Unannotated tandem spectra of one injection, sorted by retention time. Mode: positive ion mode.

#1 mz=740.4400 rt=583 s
	m/z: 369.183; i: 100
	m/z: 184.073; i: 32
	m/z: 447.169; i: 31
	m/z: 370.186; i: 14
	m/z: 653.335; i: 7
	m/z: 621.311; i: 6
	m/z: 309.279; i: 5
	m/z: 448.173; i: 5
	m/z: 597.273; i: 3
	m/z: 181.026; i: 2
	m/z: 622.311; i: 2
	m/z: 659.282; i: 2
	m/z: 654.329; i: 2
	m/z: 620.487; i: 1
	m/z: 643.432; i: 1
	m/z: 267.152; i: 1
	m/z: 133.085; i: 1

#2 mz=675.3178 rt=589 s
	m/z: 469.042; i: 100
	m/z: 657.499; i: 15
	m/z: 470.030; i: 13
	m/z: 619.275; i: 12
	m/z: 658.425; i: 8
	m/z: 656.489; i: 8
	m/z: 407.155; i: 6
	m/z: 367.089; i: 5
	m/z: 543.291; i: 5
	m/z: 613.369; i: 5
	m/z: 587.357; i: 5
	m/z: 616.677; i: 5
	m/z: 590.252; i: 4
	m/z: 639.298; i: 4
	m/z: 643.366; i: 4
	m/z: 601.350; i: 4
	m/z: 615.383; i: 3
	m/z: 631.309; i: 3
	m/z: 545.310; i: 3
	m/z: 503.452; i: 3
	m/z: 184.016; i: 3
	m/z: 561.468; i: 3
	m/z: 629.606; i: 3
	m/z: 617.660; i: 3
	m/z: 530.331; i: 2
	m/z: 614.769; i: 2

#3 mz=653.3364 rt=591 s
	m/z: 369.177; i: 100
	m/z: 447.153; i: 27
	m/z: 597.209; i: 21
	m/z: 621.264; i: 2
	m/z: 391.142; i: 1

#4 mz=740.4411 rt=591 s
	m/z: 369.183; i: 100
	m/z: 184.073; i: 73
	m/z: 447.167; i: 34
	m/z: 549.277; i: 26
	m/z: 213.127; i: 11
	m/z: 309.277; i: 11
	m/z: 548.272; i: 10
	m/z: 708.448; i: 8
	m/z: 255.272; i: 8
	m/z: 538.447; i: 8
	m/z: 502.182; i: 8
	m/z: 312.726; i: 7
	m/z: 376.894; i: 7
	m/z: 629.363; i: 7
	m/z: 704.274; i: 7
	m/z: 516.746; i: 7
	m/z: 499.486; i: 6
	m/z: 389.242; i: 6

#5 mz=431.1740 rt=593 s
	m/z: 375.078; i: 100
	m/z: 160.972; i: 84
	m/z: 224.972; i: 43
	m/z: 319.042; i: 38
	m/z: 335.149; i: 27
	m/z: 179.080; i: 17
	m/z: 311.221; i: 7
	m/z: 413.197; i: 7
	m/z: 255.128; i: 6
	m/z: 242.997; i: 5
	m/z: 279.093; i: 5
	m/z: 357.193; i: 5
	m/z: 215.057; i: 4
	m/z: 271.174; i: 4
	m/z: 128.975; i: 3
	m/z: 281.140; i: 3
	m/z: 165.033; i: 2
	m/z: 342.976; i: 2
	m/z: 147.075; i: 2
	m/z: 159.101; i: 2
	m/z: 301.044; i: 2
	m/z: 297.112; i: 1
	m/z: 320.890; i: 1
	m/z: 367.195; i: 1
	m/z: 376.003; i: 1
	m/z: 223.112; i: 1

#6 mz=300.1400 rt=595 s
	m/z: 283.183; i: 100
	m/z: 281.949; i: 26
	m/z: 259.078; i: 18
	m/z: 121.999; i: 13
	m/z: 241.122; i: 12
	m/z: 254.129; i: 11
	m/z: 227.260; i: 9
	m/z: 212.227; i: 8
	m/z: 258.229; i: 6
	m/z: 222.174; i: 6
	m/z: 168.079; i: 6
	m/z: 265.250; i: 6
	m/z: 226.106; i: 6
	m/z: 200.171; i: 5
	m/z: 198.181; i: 5
	m/z: 222.984; i: 5
	m/z: 117.101; i: 4
	m/z: 257.170; i: 4
	m/z: 165.856; i: 4
	m/z: 268.326; i: 3
	m/z: 134.900; i: 3
	m/z: 83.087; i: 3
	m/z: 109.016; i: 3
	m/z: 126.113; i: 2
	m/z: 141.070; i: 2
	m/z: 99.067; i: 2
	m/z: 291.107; i: 2
	m/z: 278.243; i: 2

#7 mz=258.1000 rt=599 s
	m/z: 241.157; i: 100
	m/z: 240.092; i: 36
	m/z: 212.224; i: 22
	m/z: 197.209; i: 16
	m/z: 222.244; i: 11
	m/z: 199.030; i: 10
	m/z: 198.141; i: 9
	m/z: 216.192; i: 9
	m/z: 231.094; i: 9
	m/z: 221.150; i: 7
	m/z: 126.157; i: 7
	m/z: 202.123; i: 7
	m/z: 190.942; i: 7
	m/z: 223.206; i: 6
	m/z: 226.006; i: 6
	m/z: 213.201; i: 6
	m/z: 220.258; i: 5
	m/z: 215.167; i: 5
	m/z: 187.096; i: 5
	m/z: 97.125; i: 4
	m/z: 190.107; i: 4
	m/z: 186.015; i: 4
	m/z: 109.141; i: 4
	m/z: 158.868; i: 3
	m/z: 96.057; i: 3
	m/z: 211.165; i: 2
	m/z: 134.979; i: 2
	m/z: 195.191; i: 2

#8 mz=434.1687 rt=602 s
	m/z: 385.080; i: 100
	m/z: 237.050; i: 34
	m/z: 416.978; i: 21
	m/z: 311.048; i: 1

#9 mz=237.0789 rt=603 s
	m/z: 219.184; i: 100
	m/z: 104.013; i: 52
	m/z: 201.061; i: 15
	m/z: 123.051; i: 13
	m/z: 209.258; i: 11
	m/z: 105.056; i: 10
	m/z: 195.186; i: 8
	m/z: 163.209; i: 7
	m/z: 179.064; i: 7
	m/z: 177.085; i: 6
	m/z: 133.111; i: 6
	m/z: 126.998; i: 5
	m/z: 218.127; i: 4
	m/z: 137.182; i: 4
	m/z: 121.086; i: 4
	m/z: 193.125; i: 4
	m/z: 220.142; i: 4
	m/z: 97.109; i: 4
	m/z: 225.095; i: 4
	m/z: 135.002; i: 4
	m/z: 113.103; i: 3
	m/z: 205.193; i: 3
	m/z: 175.099; i: 3
	m/z: 161.152; i: 3
	m/z: 233.242; i: 3
	m/z: 209.949; i: 3
	m/z: 194.074; i: 3
	m/z: 181.100; i: 2

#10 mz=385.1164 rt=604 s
	m/z: 163.061; i: 100
	m/z: 281.051; i: 24
	m/z: 181.071; i: 20
	m/z: 299.062; i: 17
	m/z: 146.092; i: 12
	m/z: 149.045; i: 11
	m/z: 297.046; i: 5
	m/z: 237.080; i: 5
	m/z: 385.118; i: 4
	m/z: 147.066; i: 2
	m/z: 167.056; i: 1
	m/z: 104.070; i: 1

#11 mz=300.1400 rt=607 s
	m/z: 283.288; i: 100
	m/z: 282.163; i: 63
	m/z: 254.151; i: 20
	m/z: 258.125; i: 19
	m/z: 142.090; i: 16
	m/z: 264.276; i: 16
	m/z: 168.088; i: 14
	m/z: 240.267; i: 12
	m/z: 109.086; i: 7
	m/z: 160.011; i: 6
	m/z: 258.863; i: 6
	m/z: 272.241; i: 5
	m/z: 114.058; i: 5
	m/z: 225.784; i: 5
	m/z: 269.258; i: 5
	m/z: 135.912; i: 5
	m/z: 209.250; i: 4
	m/z: 159.046; i: 4
	m/z: 245.085; i: 4
	m/z: 183.006; i: 3
	m/z: 165.168; i: 3
	m/z: 241.078; i: 2
	m/z: 242.249; i: 2
	m/z: 139.052; i: 2
	m/z: 170.201; i: 2
	m/z: 175.066; i: 2
	m/z: 222.077; i: 2
	m/z: 80.972; i: 1

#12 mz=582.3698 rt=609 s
	m/z: 431.110; i: 100
	m/z: 526.194; i: 79
	m/z: 375.065; i: 57
	m/z: 487.160; i: 49
	m/z: 470.127; i: 11
	m/z: 564.379; i: 2
	m/z: 565.359; i: 1

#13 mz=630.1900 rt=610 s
	m/z: 373.146; i: 100
	m/z: 612.447; i: 55
	m/z: 371.077; i: 54
	m/z: 611.600; i: 48
	m/z: 223.097; i: 48
	m/z: 595.345; i: 47
	m/z: 447.223; i: 40
	m/z: 372.282; i: 35
	m/z: 613.390; i: 31
	m/z: 594.589; i: 28
	m/z: 225.140; i: 27
	m/z: 357.102; i: 26
	m/z: 350.894; i: 16
	m/z: 510.366; i: 16
	m/z: 571.311; i: 13
	m/z: 444.916; i: 13
	m/z: 545.028; i: 13
	m/z: 610.366; i: 12
	m/z: 355.063; i: 11
	m/z: 500.308; i: 11
	m/z: 446.096; i: 10
	m/z: 377.236; i: 10
	m/z: 572.324; i: 9
	m/z: 224.028; i: 9
	m/z: 586.250; i: 9
	m/z: 527.456; i: 9
	m/z: 567.554; i: 9
	m/z: 356.087; i: 8

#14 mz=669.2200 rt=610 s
	m/z: 613.269; i: 100
	m/z: 328.833; i: 96
	m/z: 369.182; i: 55
	m/z: 499.083; i: 45
	m/z: 164.928; i: 39
	m/z: 557.216; i: 37
	m/z: 455.699; i: 35
	m/z: 166.022; i: 34
	m/z: 420.341; i: 33
	m/z: 446.314; i: 33
	m/z: 400.774; i: 32
	m/z: 658.864; i: 29
	m/z: 103.941; i: 29
	m/z: 149.028; i: 28

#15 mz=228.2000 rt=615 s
	m/z: 211.146; i: 100
	m/z: 193.111; i: 95
	m/z: 175.111; i: 41
	m/z: 210.224; i: 19
	m/z: 97.076; i: 3
	m/z: 151.146; i: 3
	m/z: 109.142; i: 3
	m/z: 95.058; i: 3
	m/z: 115.034; i: 2
	m/z: 129.113; i: 2
	m/z: 135.094; i: 2
	m/z: 155.105; i: 2
	m/z: 127.142; i: 2
	m/z: 111.103; i: 1
	m/z: 133.065; i: 1
	m/z: 193.864; i: 1
	m/z: 147.079; i: 1
	m/z: 149.063; i: 1

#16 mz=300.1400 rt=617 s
	m/z: 283.185; i: 100
	m/z: 240.965; i: 33
	m/z: 282.191; i: 25
	m/z: 212.041; i: 16
	m/z: 153.910; i: 12
	m/z: 112.108; i: 11
	m/z: 254.196; i: 11
	m/z: 264.306; i: 10
	m/z: 215.193; i: 9
	m/z: 207.159; i: 6
	m/z: 240.179; i: 6
	m/z: 272.312; i: 6
	m/z: 246.175; i: 6
	m/z: 81.042; i: 6
	m/z: 226.143; i: 4
	m/z: 91.114; i: 4
	m/z: 136.006; i: 3
	m/z: 173.087; i: 2
	m/z: 69.083; i: 2
	m/z: 141.085; i: 2
	m/z: 243.309; i: 2
	m/z: 100.078; i: 1

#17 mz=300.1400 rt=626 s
	m/z: 283.205; i: 100
	m/z: 282.128; i: 82
	m/z: 240.036; i: 40
	m/z: 241.058; i: 33
	m/z: 259.021; i: 23
	m/z: 215.008; i: 18
	m/z: 152.050; i: 17
	m/z: 168.012; i: 16
	m/z: 250.117; i: 15
	m/z: 139.111; i: 14
	m/z: 114.134; i: 9
	m/z: 100.121; i: 9
	m/z: 255.176; i: 8
	m/z: 226.189; i: 8
	m/z: 204.023; i: 7
	m/z: 251.219; i: 7
	m/z: 143.026; i: 7
	m/z: 225.176; i: 7
	m/z: 267.037; i: 6
	m/z: 213.120; i: 6
	m/z: 194.216; i: 6
	m/z: 261.955; i: 5
	m/z: 146.057; i: 5
	m/z: 89.934; i: 5
	m/z: 95.021; i: 5
	m/z: 123.096; i: 4
	m/z: 188.154; i: 4
	m/z: 113.059; i: 4

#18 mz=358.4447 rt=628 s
	m/z: 322.266; i: 100
	m/z: 299.280; i: 83
	m/z: 297.369; i: 80
	m/z: 270.235; i: 55
	m/z: 130.073; i: 31
	m/z: 155.188; i: 28
	m/z: 295.329; i: 26
	m/z: 121.146; i: 26
	m/z: 200.175; i: 25
	m/z: 206.169; i: 25
	m/z: 198.005; i: 24
	m/z: 330.271; i: 23
	m/z: 355.908; i: 22
	m/z: 316.349; i: 18
	m/z: 122.069; i: 17
	m/z: 169.071; i: 16
	m/z: 292.339; i: 15
	m/z: 306.377; i: 15
	m/z: 262.252; i: 13
	m/z: 258.207; i: 13
	m/z: 267.238; i: 13
	m/z: 201.184; i: 12
	m/z: 241.250; i: 12
	m/z: 284.103; i: 12
	m/z: 334.963; i: 12
	m/z: 209.086; i: 11
	m/z: 273.147; i: 11
	m/z: 274.154; i: 11

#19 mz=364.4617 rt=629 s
	m/z: 347.246; i: 100
	m/z: 308.085; i: 59
	m/z: 336.821; i: 57
	m/z: 304.263; i: 34
	m/z: 284.897; i: 32
	m/z: 320.303; i: 32
	m/z: 322.294; i: 28
	m/z: 330.090; i: 26
	m/z: 252.177; i: 25
	m/z: 305.148; i: 25
	m/z: 306.150; i: 22
	m/z: 139.039; i: 20
	m/z: 319.256; i: 19
	m/z: 300.259; i: 19
	m/z: 238.260; i: 18
	m/z: 313.672; i: 17
	m/z: 236.142; i: 17
	m/z: 302.096; i: 17
	m/z: 247.145; i: 16
	m/z: 318.241; i: 15
	m/z: 97.074; i: 15
	m/z: 307.180; i: 15
	m/z: 249.176; i: 14
	m/z: 303.358; i: 12
	m/z: 251.085; i: 12
	m/z: 328.315; i: 11
	m/z: 283.003; i: 11
	m/z: 211.218; i: 11

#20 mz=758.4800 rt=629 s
	m/z: 575.428; i: 100
	m/z: 699.420; i: 55
	m/z: 184.073; i: 48
	m/z: 699.909; i: 8
	m/z: 357.147; i: 5
	m/z: 281.049; i: 4
	m/z: 702.389; i: 4
	m/z: 146.982; i: 3
	m/z: 355.069; i: 3
	m/z: 415.039; i: 3
	m/z: 341.019; i: 3
	m/z: 299.062; i: 3
	m/z: 646.341; i: 3
	m/z: 221.084; i: 2
	m/z: 521.416; i: 2
	m/z: 336.160; i: 2
	m/z: 543.403; i: 2
	m/z: 551.952; i: 2
	m/z: 105.054; i: 2
	m/z: 257.078; i: 2
	m/z: 735.596; i: 2
	m/z: 484.908; i: 2
	m/z: 700.932; i: 2
	m/z: 118.116; i: 2
	m/z: 701.302; i: 2
	m/z: 132.140; i: 2
	m/z: 359.030; i: 2
	m/z: 535.075; i: 2

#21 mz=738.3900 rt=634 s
	m/z: 548.158; i: 100
	m/z: 721.445; i: 41
	m/z: 418.759; i: 40
	m/z: 653.148; i: 36
	m/z: 679.536; i: 27
	m/z: 719.658; i: 26
	m/z: 703.471; i: 26
	m/z: 720.584; i: 23
	m/z: 678.486; i: 20
	m/z: 680.446; i: 20
	m/z: 617.378; i: 16
	m/z: 229.055; i: 14
	m/z: 676.263; i: 14
	m/z: 184.066; i: 12
	m/z: 677.747; i: 10
	m/z: 549.155; i: 10
	m/z: 704.441; i: 10
	m/z: 366.362; i: 9
	m/z: 598.353; i: 8
	m/z: 649.316; i: 8
	m/z: 606.575; i: 8
	m/z: 290.878; i: 8
	m/z: 468.273; i: 8
	m/z: 592.087; i: 7
	m/z: 664.465; i: 7
	m/z: 702.293; i: 7
	m/z: 593.421; i: 7
	m/z: 646.605; i: 7

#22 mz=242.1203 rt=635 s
	m/z: 224.101; i: 100
	m/z: 182.097; i: 66
	m/z: 225.177; i: 65
	m/z: 181.069; i: 25
	m/z: 207.097; i: 24
	m/z: 200.119; i: 20
	m/z: 111.058; i: 19
	m/z: 135.054; i: 16
	m/z: 196.219; i: 14
	m/z: 98.088; i: 11
	m/z: 160.832; i: 11
	m/z: 182.967; i: 10
	m/z: 184.191; i: 8
	m/z: 159.017; i: 8
	m/z: 168.191; i: 7
	m/z: 199.075; i: 7
	m/z: 223.125; i: 7
	m/z: 143.092; i: 6
	m/z: 186.098; i: 6
	m/z: 139.157; i: 5
	m/z: 214.175; i: 5
	m/z: 169.027; i: 5
	m/z: 130.050; i: 5
	m/z: 237.219; i: 4
	m/z: 160.130; i: 4
	m/z: 194.156; i: 4
	m/z: 84.020; i: 3
	m/z: 56.957; i: 3

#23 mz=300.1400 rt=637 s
	m/z: 283.244; i: 100
	m/z: 282.114; i: 39
	m/z: 240.294; i: 27
	m/z: 223.158; i: 23
	m/z: 155.878; i: 14
	m/z: 186.101; i: 13
	m/z: 100.015; i: 11
	m/z: 258.105; i: 11
	m/z: 253.228; i: 10
	m/z: 252.275; i: 10
	m/z: 187.222; i: 8
	m/z: 226.015; i: 8
	m/z: 168.953; i: 5
	m/z: 168.061; i: 5
	m/z: 225.154; i: 5
	m/z: 266.149; i: 3
	m/z: 123.023; i: 3
	m/z: 197.028; i: 2
	m/z: 237.127; i: 2
	m/z: 164.817; i: 2
	m/z: 219.031; i: 2

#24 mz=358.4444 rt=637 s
	m/z: 318.856; i: 100
	m/z: 328.852; i: 43
	m/z: 269.966; i: 25
	m/z: 267.969; i: 17
	m/z: 214.089; i: 13
	m/z: 227.927; i: 9
	m/z: 300.846; i: 8
	m/z: 229.924; i: 7
	m/z: 145.048; i: 6
	m/z: 95.932; i: 6
	m/z: 254.016; i: 6
	m/z: 94.116; i: 6
	m/z: 204.811; i: 5
	m/z: 165.196; i: 5

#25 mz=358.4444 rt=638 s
	m/z: 341.225; i: 100
	m/z: 340.386; i: 46
	m/z: 271.026; i: 34
	m/z: 284.208; i: 21
	m/z: 277.138; i: 20
	m/z: 270.202; i: 20
	m/z: 136.982; i: 19
	m/z: 300.227; i: 19
	m/z: 322.260; i: 18
	m/z: 123.133; i: 18
	m/z: 326.221; i: 17
	m/z: 299.341; i: 14
	m/z: 316.275; i: 14
	m/z: 211.181; i: 13
	m/z: 342.256; i: 13
	m/z: 185.078; i: 12
	m/z: 235.121; i: 12
	m/z: 285.288; i: 11
	m/z: 112.129; i: 11
	m/z: 266.926; i: 11
	m/z: 323.204; i: 11
	m/z: 182.943; i: 10
	m/z: 261.000; i: 10
	m/z: 286.097; i: 9
	m/z: 269.210; i: 9
	m/z: 315.030; i: 9
	m/z: 227.191; i: 9
	m/z: 139.000; i: 9

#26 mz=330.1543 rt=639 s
	m/z: 330.155; i: 100
	m/z: 186.058; i: 11
	m/z: 145.104; i: 8
	m/z: 258.098; i: 1

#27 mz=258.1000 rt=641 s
	m/z: 241.224; i: 100
	m/z: 240.054; i: 63
	m/z: 197.992; i: 14
	m/z: 183.981; i: 13
	m/z: 216.107; i: 11
	m/z: 217.119; i: 10
	m/z: 215.051; i: 8
	m/z: 128.076; i: 7
	m/z: 136.919; i: 5
	m/z: 182.058; i: 4
	m/z: 228.110; i: 4
	m/z: 223.172; i: 4
	m/z: 196.074; i: 3
	m/z: 213.058; i: 3
	m/z: 168.074; i: 3
	m/z: 123.118; i: 3
	m/z: 230.217; i: 3
	m/z: 175.084; i: 2
	m/z: 167.118; i: 2
	m/z: 180.118; i: 2
	m/z: 201.178; i: 2
	m/z: 71.031; i: 2
	m/z: 90.085; i: 2
	m/z: 226.185; i: 2
	m/z: 194.065; i: 2
	m/z: 195.042; i: 2
	m/z: 57.002; i: 2
	m/z: 141.101; i: 1

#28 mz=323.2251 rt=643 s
	m/z: 305.166; i: 100
	m/z: 263.088; i: 31
	m/z: 265.195; i: 27
	m/z: 287.131; i: 20
	m/z: 235.041; i: 19
	m/z: 281.094; i: 13
	m/z: 209.005; i: 13
	m/z: 277.271; i: 13
	m/z: 175.054; i: 11
	m/z: 179.225; i: 11
	m/z: 183.031; i: 8
	m/z: 211.069; i: 7
	m/z: 137.056; i: 6
	m/z: 111.079; i: 6
	m/z: 207.091; i: 6
	m/z: 123.060; i: 6
	m/z: 213.242; i: 5
	m/z: 164.972; i: 5
	m/z: 191.200; i: 5
	m/z: 262.199; i: 5
	m/z: 231.288; i: 5
	m/z: 139.078; i: 5
	m/z: 306.166; i: 4
	m/z: 197.177; i: 4
	m/z: 181.080; i: 4
	m/z: 195.144; i: 4
	m/z: 135.051; i: 4
	m/z: 205.063; i: 4

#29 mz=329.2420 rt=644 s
	m/z: 311.352; i: 100
	m/z: 268.300; i: 42
	m/z: 255.237; i: 33
	m/z: 312.339; i: 24
	m/z: 186.163; i: 20
	m/z: 137.111; i: 19
	m/z: 251.127; i: 17
	m/z: 183.035; i: 16
	m/z: 269.151; i: 15
	m/z: 252.988; i: 13
	m/z: 181.045; i: 11
	m/z: 257.200; i: 10
	m/z: 145.107; i: 10
	m/z: 258.093; i: 9
	m/z: 153.134; i: 9
	m/z: 123.060; i: 8
	m/z: 258.989; i: 7
	m/z: 310.382; i: 7
	m/z: 237.180; i: 6
	m/z: 175.019; i: 6
	m/z: 171.120; i: 6
	m/z: 239.115; i: 6
	m/z: 287.150; i: 6
	m/z: 293.278; i: 5
	m/z: 108.043; i: 5
	m/z: 186.985; i: 5
	m/z: 203.168; i: 5
	m/z: 270.317; i: 5

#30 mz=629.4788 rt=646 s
	m/z: 611.270; i: 100
	m/z: 612.407; i: 36
	m/z: 499.341; i: 23
	m/z: 200.957; i: 22
	m/z: 569.282; i: 20
	m/z: 545.078; i: 19
	m/z: 544.153; i: 18
	m/z: 573.183; i: 17
	m/z: 415.294; i: 17
	m/z: 571.347; i: 15
	m/z: 323.167; i: 14
	m/z: 445.300; i: 14
	m/z: 593.250; i: 12
	m/z: 555.214; i: 12
	m/z: 345.200; i: 11
	m/z: 351.264; i: 11
	m/z: 329.304; i: 10
	m/z: 377.298; i: 10
	m/z: 441.279; i: 10
	m/z: 311.174; i: 10
	m/z: 597.487; i: 9
	m/z: 567.368; i: 9
	m/z: 436.366; i: 9
	m/z: 397.268; i: 8
	m/z: 529.449; i: 7
	m/z: 547.151; i: 7
	m/z: 457.308; i: 7
	m/z: 527.094; i: 7

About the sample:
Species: Homo sapiens
MS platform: LTQ Velos ETD
Method: LC-MS/MS lipidomics, positive mode
Material: blood plasma
Clinical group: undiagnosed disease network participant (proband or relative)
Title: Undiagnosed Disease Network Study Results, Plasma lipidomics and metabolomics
